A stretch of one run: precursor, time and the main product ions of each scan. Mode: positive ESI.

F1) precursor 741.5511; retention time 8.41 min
265.250 [84] 339.288 [48] 379.279 [664] 380.282 [999] 381.286 [751] 382.289 [242] 385.261 [64] 413.216 [83]

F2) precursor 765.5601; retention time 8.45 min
113.000 [240] 169.025 [999] 170.028 [55] 184.073 [318] 187.036 [231] 297.276 [52] 409.267 [141] 763.491 [40]

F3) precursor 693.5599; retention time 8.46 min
337.160 [46] 337.268 [999] 338.272 [216] 339.286 [66] 379.281 [610] 380.283 [132]

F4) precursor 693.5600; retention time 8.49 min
337.268 [999] 338.273 [194] 379.279 [631] 380.284 [136]

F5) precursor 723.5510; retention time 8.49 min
111.117 [49] 113.001 [111] 169.025 [999] 170.025 [47] 184.072 [96] 367.278 [107] 379.277 [241] 380.283 [60] 425.280 [48]

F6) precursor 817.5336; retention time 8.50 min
89.059 [88] 111.121 [60] 112.999 [124] 169.026 [999] 170.030 [64] 184.073 [470] 185.076 [116] 205.148 [60] 297.273 [108] 299.294 [61] 385.271 [57] 409.264 [217] 410.268 [65] 459.279 [69] 461.260 [393] 461.324 [90] 462.188 [62] 462.261 [59]

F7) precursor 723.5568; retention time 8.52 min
83.088 [50] 113.001 [198] 133.085 [104] 169.025 [999] 170.036 [108] 184.074 [385] 235.151 [79] 364.275 [52] 367.181 [59] 367.278 [94] 369.246 [54] 369.303 [137] 379.285 [323] 380.297 [95] 409.275 [77] 417.265 [55] 418.234 [54] 425.270 [93]

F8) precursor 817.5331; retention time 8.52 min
112.997 [51] 161.118 [98] 169.025 [999] 170.030 [74] 184.073 [456] 205.138 [55] 221.230 [83] 239.233 [50] 297.279 [158] 314.284 [42] 325.211 [74] 409.272 [145] 410.273 [57] 413.220 [52] 457.281 [69] 461.199 [46] 461.263 [220] 461.305 [72]

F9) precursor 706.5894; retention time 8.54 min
133.084 [51] 184.073 [999] 185.079 [85] 350.299 [309] 351.306 [60] 359.213 [55] 379.280 [120]

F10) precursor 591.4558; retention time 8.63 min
104.107 [54] 123.083 [19] 181.086 [26] 184.074 [221] 237.116 [32] 261.248 [22] 279.069 [19] 293.204 [222] 294.211 [68] 295.213 [19] 315.265 [18] 321.240 [231] 322.239 [41] 421.204 [28] 453.236 [40] 454.239 [24] 589.464 [18] 591.461 [999]

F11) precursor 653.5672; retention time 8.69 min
214.143 [61] 335.258 [44] 337.270 [801] 338.273 [214] 339.285 [999] 340.285 [206]

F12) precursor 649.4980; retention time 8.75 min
139.070 [55] 187.037 [51] 214.140 [63] 251.123 [51] 301.210 [94] 333.230 [88] 337.235 [382] 337.274 [170] 338.234 [50] 338.287 [55] 339.290 [193] 349.181 [73] 351.244 [141] 352.248 [69] 453.242 [82] 646.475 [81] 647.480 [600] 649.499 [999]

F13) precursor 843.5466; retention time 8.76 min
112.999 [112] 133.089 [111] 147.102 [70] 169.026 [999] 187.036 [389] 297.283 [103] 302.210 [100] 313.265 [99] 394.298 [125] 409.271 [266] 431.252 [287] 432.253 [113] 433.266 [160] 437.300 [182] 453.230 [75] 469.324 [195] 470.329 [74] 485.355 [89]

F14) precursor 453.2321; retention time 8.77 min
112.999 [96] 124.936 [359] 125.947 [65] 155.953 [99] 156.963 [832] 169.025 [78] 181.969 [79] 182.977 [45] 187.947 [70] 196.994 [363] 421.208 [999] 422.210 [158] 423.219 [128] 453.233 [777]

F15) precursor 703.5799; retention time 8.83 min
184.072 [364] 363.285 [598] 364.287 [143] 365.299 [999] 366.305 [136]

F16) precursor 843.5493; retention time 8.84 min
113.001 [117] 123.120 [72] 133.088 [110] 151.146 [48] 169.025 [999] 170.029 [58] 177.110 [62] 187.035 [214] 217.140 [54] 297.279 [55] 409.268 [167] 410.268 [93] 431.247 [102] 432.257 [80] 433.266 [118] 435.291 [47] 437.306 [67] 441.328 [94]

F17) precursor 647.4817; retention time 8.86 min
333.238 [115] 334.242 [51] 337.232 [999] 338.238 [202] 367.242 [47] 645.469 [76] 647.483 [223]

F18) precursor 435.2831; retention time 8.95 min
95.087 [142] 97.106 [47] 113.000 [999] 169.025 [434]

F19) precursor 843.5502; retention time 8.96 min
103.078 [56] 113.001 [88] 137.131 [70] 147.101 [76] 169.025 [999] 170.026 [69] 177.089 [77] 177.112 [74] 184.069 [59] 187.037 [264] 191.125 [62] 195.104 [54] 387.247 [56] 409.271 [178] 431.250 [67] 483.344 [57] 485.361 [155] 841.508 [71]

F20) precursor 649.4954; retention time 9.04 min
83.045 [60] 135.109 [58] 189.162 [60] 191.132 [72] 199.088 [66] 213.105 [73] 237.113 [71] 252.143 [61] 253.103 [58] 280.231 [72] 291.171 [57] 310.285 [57] 337.231 [324] 453.235 [124] 479.247 [57] 512.179 [58] 647.484 [369] 649.500 [999]

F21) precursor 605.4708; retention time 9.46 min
125.001 [19] 146.986 [24] 177.128 [21] 179.109 [22] 184.072 [28] 307.221 [434] 308.221 [64] 309.127 [22] 321.241 [242] 322.243 [52] 479.263 [18] 603.416 [21] 605.473 [999]

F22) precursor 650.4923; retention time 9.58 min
103.075 [90] 156.974 [78] 177.050 [60] 195.063 [64] 210.072 [63] 211.128 [105] 217.170 [66] 257.240 [67] 292.225 [304] 293.227 [142] 297.277 [68] 309.172 [73] 381.257 [260] 462.360 [502] 463.358 [139] 464.404 [79] 479.246 [61] 650.492 [999]

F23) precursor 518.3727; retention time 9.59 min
135.004 [58] 249.064 [62] 305.130 [326] 306.132 [63] 361.190 [999] 362.192 [175] 417.251 [278] 418.264 [103] 473.313 [91] 474.316 [56]

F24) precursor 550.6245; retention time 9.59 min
109.065 [63] 145.101 [74] 149.130 [67] 171.120 [93] 172.125 [95] 174.135 [59] 175.124 [59] 175.152 [64] 186.137 [89] 195.003 [72] 251.128 [71] 297.173 [67] 311.143 [79] 349.189 [98] 449.236 [67] 479.248 [152] 493.257 [97] 550.624 [999]

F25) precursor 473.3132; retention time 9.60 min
135.002 [112] 249.063 [442] 250.070 [80] 305.129 [834] 306.133 [170] 341.299 [56] 361.190 [999] 362.193 [344] 417.251 [140] 418.263 [42]

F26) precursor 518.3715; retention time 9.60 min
249.065 [61] 305.132 [367] 306.126 [48] 361.190 [999] 362.195 [286] 417.251 [311] 418.258 [122] 473.316 [77] 474.316 [44]

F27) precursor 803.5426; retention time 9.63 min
101.060 [156] 117.092 [75] 131.112 [72] 133.087 [118] 145.121 [177] 147.101 [167] 177.110 [221] 184.072 [999] 191.127 [124] 205.148 [102] 213.110 [75] 235.155 [70] 249.167 [139] 329.160 [80] 338.216 [70] 403.227 [83] 413.265 [502] 414.268 [94]

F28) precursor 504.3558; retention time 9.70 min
132.988 [45] 187.114 [52] 220.877 [45] 235.053 [164] 236.056 [115] 263.047 [49] 291.066 [85] 291.113 [879] 292.115 [146] 347.178 [999] 348.179 [354] 349.178 [52] 375.160 [67] 403.237 [264] 404.244 [123] 433.254 [47] 459.269 [58] 459.300 [116]

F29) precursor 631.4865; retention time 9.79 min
137.060 [61] 321.238 [530] 322.245 [89] 333.239 [999] 334.243 [215] 335.244 [42] 497.251 [48] 631.485 [179]

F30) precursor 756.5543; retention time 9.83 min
89.060 [51] 133.086 [37] 147.102 [40] 184.074 [854] 415.276 [38] 756.555 [999]

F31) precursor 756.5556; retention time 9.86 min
146.982 [10] 184.073 [249] 185.080 [21] 226.958 [11] 502.335 [15] 756.559 [999]

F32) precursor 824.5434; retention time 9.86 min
103.074 [49] 133.091 [43] 184.069 [55] 249.163 [63] 453.243 [62] 479.247 [44] 756.562 [999] 757.565 [397] 758.569 [222] 759.582 [47]

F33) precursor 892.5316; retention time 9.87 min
89.064 [80] 103.073 [55] 145.124 [82] 177.113 [97] 191.129 [95] 208.132 [58] 249.182 [107] 309.189 [56] 375.282 [64] 455.283 [55] 475.326 [63] 488.401 [75] 548.843 [67] 751.481 [70] 756.560 [999] 757.567 [298] 758.561 [158] 759.568 [78]

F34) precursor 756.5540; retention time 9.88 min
146.981 [27] 148.003 [13] 184.072 [299] 295.116 [17] 479.276 [14] 756.558 [999]

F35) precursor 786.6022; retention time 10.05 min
144.077 [63] 146.985 [71] 184.073 [999] 185.077 [69] 205.146 [86] 213.107 [117] 216.923 [140] 226.951 [98] 227.121 [101] 253.085 [80] 312.037 [90] 351.172 [142] 357.257 [61] 497.259 [67] 511.267 [78] 561.360 [65] 599.872 [61] 721.471 [63]

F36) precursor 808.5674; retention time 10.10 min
133.084 [128] 175.134 [87] 177.112 [89] 184.072 [999] 193.131 [57] 213.092 [56] 268.135 [57] 293.169 [118] 373.232 [57] 423.195 [58] 505.336 [86] 563.422 [62] 625.525 [63] 627.540 [63] 660.427 [58] 740.541 [157] 741.571 [60] 806.553 [63]

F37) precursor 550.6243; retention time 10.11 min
119.009 [57] 123.078 [42] 124.994 [40] 135.121 [39] 155.954 [35] 245.029 [33] 292.241 [38] 298.331 [43] 312.147 [43] 337.089 [41] 375.246 [46] 447.229 [37] 448.384 [37] 481.271 [51] 481.321 [112] 509.272 [34] 547.433 [64] 550.625 [999]

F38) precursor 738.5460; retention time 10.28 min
119.107 [45] 123.042 [112] 133.085 [52] 175.130 [39] 177.106 [58] 181.083 [40] 184.072 [146] 191.121 [55] 205.143 [61] 226.943 [43] 233.194 [56] 257.130 [39] 270.970 [65] 351.179 [57] 403.239 [40] 481.394 [37] 555.317 [42] 738.544 [999]

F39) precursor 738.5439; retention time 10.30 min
153.091 [16] 161.018 [17] 184.068 [31] 221.114 [15] 226.955 [16] 270.978 [25] 271.156 [14] 305.085 [15] 314.997 [15] 375.289 [13] 417.216 [13] 431.251 [13] 458.247 [13] 469.326 [13] 483.427 [14] 505.332 [13] 609.422 [17] 738.545 [999]

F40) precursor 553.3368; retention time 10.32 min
97.067 [79] 173.014 [66] 180.068 [62] 221.021 [60] 223.093 [71] 226.943 [82] 249.134 [73] 296.336 [78] 298.346 [75] 311.292 [76] 441.218 [105] 443.286 [64] 497.276 [423] 498.280 [207] 499.280 [83] 550.620 [999] 551.285 [116] 551.625 [836]

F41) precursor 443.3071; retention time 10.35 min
104.994 [999] 109.066 [45] 123.043 [54] 151.141 [56] 165.094 [46] 175.033 [61] 181.077 [53] 195.095 [80] 195.115 [66] 311.129 [47] 383.282 [168] 384.292 [73] 441.240 [45] 441.312 [72] 443.307 [206]

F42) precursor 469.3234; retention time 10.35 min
104.993 [999] 121.063 [53] 123.046 [56] 169.030 [45] 187.115 [47] 211.009 [60] 223.096 [86] 247.166 [50] 334.162 [57] 336.179 [45] 409.312 [135] 410.313 [87] 467.268 [47] 469.327 [556]

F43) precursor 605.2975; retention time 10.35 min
104.994 [144] 123.039 [48] 123.081 [56] 166.104 [57] 171.047 [46] 191.069 [77] 209.118 [45] 211.095 [56] 281.134 [49] 295.155 [85] 332.100 [57] 409.307 [92] 421.202 [47] 427.318 [48] 467.239 [57] 469.325 [999] 470.331 [276] 575.503 [50]

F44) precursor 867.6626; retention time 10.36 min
89.062 [65] 99.046 [71] 104.982 [67] 123.039 [107] 213.108 [88] 227.120 [88] 234.126 [66] 270.979 [120] 362.129 [87] 407.051 [79] 443.305 [369] 444.310 [140] 469.327 [999] 470.326 [336] 471.288 [71] 555.316 [81] 596.267 [98] 738.535 [77]

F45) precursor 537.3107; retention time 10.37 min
104.993 [758] 123.043 [140] 162.048 [63] 200.955 [57] 251.125 [57] 256.264 [80] 281.293 [92] 282.278 [999] 283.284 [170] 285.135 [87] 299.306 [77] 318.791 [58] 321.165 [58] 348.206 [85] 354.813 [104] 409.292 [79] 469.325 [590] 470.329 [240]

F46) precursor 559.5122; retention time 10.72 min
123.086 [54] 135.003 [130] 158.966 [85] 175.033 [46] 177.075 [52] 179.111 [78] 180.103 [65] 181.087 [44] 193.084 [44] 218.928 [52] 226.941 [60] 263.181 [51] 293.155 [59] 393.234 [47] 417.365 [55] 557.435 [47] 557.496 [65] 559.513 [999]

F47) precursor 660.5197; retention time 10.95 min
135.002 [189] 137.062 [182] 163.067 [137] 173.116 [124] 190.159 [145] 219.103 [150] 269.140 [111] 284.956 [111] 375.225 [132] 401.060 [113] 417.241 [128] 455.252 [174] 530.216 [132] 657.509 [234] 658.373 [119] 658.499 [124] 658.599 [122] 660.526 [999]

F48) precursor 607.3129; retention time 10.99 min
104.993 [166] 135.002 [69] 151.072 [43] 161.017 [77] 175.991 [56] 247.152 [43] 269.989 [40] 270.973 [56] 279.155 [41] 411.315 [98] 429.279 [44] 471.219 [45] 471.337 [999] 472.344 [190] 605.430 [50]

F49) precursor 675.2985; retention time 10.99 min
123.042 [60] 175.025 [48] 226.964 [47] 247.089 [42] 279.112 [42] 325.194 [44] 341.144 [44] 357.280 [50] 435.307 [57] 471.337 [999] 472.339 [183] 473.342 [68] 474.258 [44] 607.290 [41]

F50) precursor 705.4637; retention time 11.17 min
113.059 [56] 226.950 [185] 323.143 [70] 447.279 [46] 495.261 [79] 497.261 [41] 551.331 [114] 607.395 [50] 637.408 [42] 637.478 [999] 638.485 [426] 639.478 [91]

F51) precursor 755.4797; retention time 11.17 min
173.154 [91] 175.034 [108] 179.067 [67] 195.099 [71] 211.136 [59] 226.951 [124] 235.095 [65] 237.118 [83] 323.153 [71] 371.028 [59] 427.237 [60] 453.188 [84] 457.247 [65] 545.321 [66] 687.491 [999] 688.498 [563] 689.494 [90] 690.499 [100]

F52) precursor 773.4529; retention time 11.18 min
148.998 [51] 158.960 [48] 159.134 [51] 197.079 [54] 223.093 [49] 226.948 [76] 251.117 [66] 253.102 [54] 269.130 [60] 293.088 [50] 312.261 [75] 381.168 [48] 395.173 [57] 419.312 [48] 543.409 [50] 637.478 [999] 638.481 [250] 639.475 [128]

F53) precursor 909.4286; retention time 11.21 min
136.003 [42] 158.962 [119] 170.113 [46] 175.032 [45] 226.951 [999] 260.157 [64] 294.943 [107] 400.265 [47] 479.225 [42] 529.251 [40] 545.446 [40]

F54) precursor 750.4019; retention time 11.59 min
97.063 [70] 148.995 [68] 181.078 [87] 207.066 [56] 223.080 [56] 226.949 [78] 239.088 [64] 253.130 [77] 257.136 [87] 271.970 [68] 311.144 [68] 411.183 [57] 614.472 [82] 709.285 [85] 709.370 [999] 710.364 [326] 711.376 [437] 712.371 [144]

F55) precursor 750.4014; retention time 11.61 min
89.064 [48] 90.977 [60] 137.054 [73] 148.996 [50] 186.119 [53] 223.091 [57] 235.143 [64] 259.088 [47] 270.973 [123] 335.209 [51] 613.464 [172] 614.467 [76] 693.350 [56] 709.371 [999] 710.383 [661] 711.379 [490] 712.381 [210] 713.377 [52]

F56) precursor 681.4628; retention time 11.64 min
90.978 [69] 181.081 [57] 201.962 [65] 211.122 [56] 226.953 [74] 237.112 [57] 293.157 [56] 307.101 [63] 339.160 [66] 412.167 [60] 432.306 [57] 479.244 [82] 495.255 [75] 551.320 [82] 607.382 [63] 613.473 [999] 614.476 [395] 615.435 [59]

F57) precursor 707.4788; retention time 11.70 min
193.085 [52] 237.107 [40] 325.207 [52] 500.375 [55] 551.317 [146] 607.384 [90] 639.488 [999] 640.490 [492] 641.493 [73]

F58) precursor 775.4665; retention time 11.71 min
90.978 [57] 158.965 [68] 160.947 [48] 161.012 [82] 163.002 [67] 167.105 [58] 193.081 [66] 196.062 [71] 232.909 [49] 241.155 [53] 291.189 [52] 327.219 [66] 500.369 [60] 603.393 [56] 639.489 [999] 640.495 [524] 641.497 [184] 710.515 [69]

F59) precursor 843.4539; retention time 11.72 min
90.977 [107] 158.962 [724] 161.022 [45] 226.949 [999] 227.952 [60] 230.993 [44] 295.145 [48] 481.277 [43] 639.493 [98] 640.492 [54]

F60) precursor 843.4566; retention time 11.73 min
90.977 [267] 158.963 [695] 160.042 [50] 226.948 [999] 227.951 [47] 238.116 [47] 639.491 [63]

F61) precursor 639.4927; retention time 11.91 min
80.062 [83] 123.080 [61] 181.079 [63] 195.092 [123] 207.170 [59] 249.143 [75] 283.261 [99] 293.131 [75] 303.228 [85] 305.240 [58] 311.283 [68] 337.266 [74] 359.245 [137] 389.291 [68] 395.196 [101] 566.231 [65] 569.303 [61] 639.486 [999]

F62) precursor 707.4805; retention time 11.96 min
251.125 [48] 337.267 [41] 359.248 [48] 495.257 [63] 551.324 [121] 607.386 [103] 608.387 [44] 639.402 [47] 639.491 [999] 640.490 [425] 641.498 [69] 663.446 [52] 664.449 [42]

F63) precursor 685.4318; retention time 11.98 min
132.095 [16] 148.003 [23] 171.997 [17] 172.979 [24] 193.078 [17] 217.102 [25] 225.107 [20] 286.282 [17] 295.145 [21] 331.169 [15] 339.285 [18] 365.228 [18] 614.472 [36] 615.488 [25] 616.504 [26] 683.594 [18] 683.630 [31] 685.431 [999]

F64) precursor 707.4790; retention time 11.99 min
137.057 [56] 495.262 [134] 496.263 [115] 551.324 [256] 552.334 [119] 607.383 [280] 608.391 [149] 609.394 [48] 639.492 [999] 640.496 [519] 641.498 [110] 663.440 [176] 664.455 [141]

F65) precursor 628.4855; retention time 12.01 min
95.087 [56] 155.068 [47] 164.076 [70] 178.085 [54] 179.065 [51] 251.129 [52] 253.103 [50] 295.152 [77] 323.146 [105] 337.154 [62] 352.097 [55] 421.220 [54] 541.383 [62] 560.498 [999] 561.497 [584] 562.510 [117] 621.413 [56] 625.509 [53]

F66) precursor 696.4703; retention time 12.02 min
95.014 [68] 137.064 [47] 163.077 [53] 174.988 [48] 180.106 [48] 235.129 [52] 237.106 [50] 285.142 [56] 293.136 [89] 305.133 [63] 313.092 [82] 315.168 [47] 329.151 [124] 349.119 [58] 349.213 [60] 560.499 [999] 561.496 [521] 562.494 [76]

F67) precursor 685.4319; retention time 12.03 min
135.004 [5] 441.205 [5] 497.262 [6] 560.507 [6] 685.430 [999]

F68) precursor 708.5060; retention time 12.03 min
439.200 [90] 495.260 [659] 496.268 [131] 551.322 [999] 552.327 [319] 553.330 [76] 607.322 [47] 607.388 [828] 608.387 [394] 609.389 [74] 639.490 [339] 640.490 [125] 641.497 [75] 663.450 [634] 664.455 [322] 665.458 [64]

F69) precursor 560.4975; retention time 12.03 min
107.045 [19] 121.062 [27] 123.037 [28] 135.002 [35] 139.074 [24] 164.118 [20] 178.950 [21] 181.082 [26] 191.036 [19] 197.088 [21] 207.062 [35] 250.060 [19] 251.118 [33] 292.169 [20] 389.238 [19] 445.182 [21] 465.247 [21] 560.497 [999]

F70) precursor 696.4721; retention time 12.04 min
90.973 [43] 123.042 [97] 123.083 [49] 151.074 [52] 181.089 [68] 213.095 [44] 215.068 [51] 255.147 [47] 277.138 [49] 284.132 [44] 329.166 [48] 560.497 [999] 561.503 [464] 562.497 [169] 595.344 [41]

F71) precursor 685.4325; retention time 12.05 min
496.263 [5] 685.430 [999]

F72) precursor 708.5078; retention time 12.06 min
439.199 [57] 495.260 [588] 496.265 [162] 551.324 [931] 552.327 [337] 553.332 [58] 607.385 [999] 608.389 [361] 609.397 [80] 639.491 [126] 640.492 [55] 663.448 [766] 664.453 [346] 665.450 [111]

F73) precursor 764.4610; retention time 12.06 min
90.977 [362] 100.085 [68] 100.113 [62] 101.072 [225] 102.094 [58] 151.130 [58] 158.964 [980] 163.001 [75] 226.949 [999] 230.983 [60] 237.047 [69] 239.084 [63] 263.075 [67] 327.174 [58] 425.212 [57] 467.288 [58] 560.499 [65] 663.469 [61]

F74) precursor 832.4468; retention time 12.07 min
158.962 [139] 173.072 [80] 214.013 [40] 226.915 [72] 226.951 [999] 296.009 [48] 327.134 [42] 338.212 [41] 364.225 [41] 559.523 [40] 560.499 [108]

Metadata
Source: Mus musculus
Mass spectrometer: maXis 4G
Extract: methanol-water (7:3)
Material: colon
Treatment: vehicle
Data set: Bile acids gavage experiment
